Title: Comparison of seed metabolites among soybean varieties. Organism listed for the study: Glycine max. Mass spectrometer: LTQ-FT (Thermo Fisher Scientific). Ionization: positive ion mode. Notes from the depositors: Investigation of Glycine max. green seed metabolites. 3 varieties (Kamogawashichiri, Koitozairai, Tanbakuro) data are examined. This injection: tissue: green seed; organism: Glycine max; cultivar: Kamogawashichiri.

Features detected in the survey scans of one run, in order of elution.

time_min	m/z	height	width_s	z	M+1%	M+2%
54.29	1123.554	2.7e3	158	-	-	-
54.34	379.038	3.5e3	49	-	-	-
54.34	540.613	1.6e3	25	-	-	-
54.34	806.541	1.4e3	50	-	-	-
54.34	820.557	1.4e3	25	-	-	-
54.34	789.514	1.3e3	17	-	-	-
54.39	584.418	1.6e3	25	-	-	-
54.44	583.415	2.5e3	33	-	-	-
54.48	593.276	2.9e3	17	1	35	-
54.48	378.040	2.4e3	17	-	-	-
54.48	376.019	1.6e3	33	-	-	-
54.48	1125.561	1.0e3	85	-	-	-
54.48	1120.702	9.5e2	28	-	-	-
54.48	1123.472	8.9e2	88	-	-	-
54.62	714.518	2.2e3	39	1	59	-
54.67	714.501	1.3e3	44	-	-	-
54.67	714.587	1.1e3	36	1	57	-
54.71	1133.711	3.1e3	25	-	-	-
54.71	1489.081	2.3e3	22	-	-	-
54.71	1132.833	2.1e3	50	-	-	-
54.71	1118.817	1.7e3	58	-	-	-
54.71	715.574	1.3e3	33	-	-	-
54.71	1118.856	1.3e3	53	-	-	-
54.71	610.260	1.1e3	19	-	-	-
54.71	715.539	9.8e2	28	-	-	-
54.71	117.589	9.0e2	33	-	-	-
54.76	1119.694	2.6e3	79	-	-	-
54.76	1147.759	1.5e3	36	-	-	-
54.76	382.029	8.2e2	44	-	-	-
54.80	1118.639	1.1e3	61	-	-	-
54.80	1134.663	9.7e2	33	-	-	-
54.80	872.607	8.4e2	22	-	-	-
54.85	792.521	1.4e3	47	1	57	-
54.85	613.470	1.2e3	33	1	50	-
54.85	792.479	1.2e3	47	-	-	-
54.85	1383.810	1.0e3	25	-	-	-
54.85	306.742	9.0e2	22	-	-	-
54.90	775.536	6.3e3	39	1	46	-
54.90	1490.086	1.6e3	33	-	-	-
54.90	654.510	1.5e3	25	-	-	-
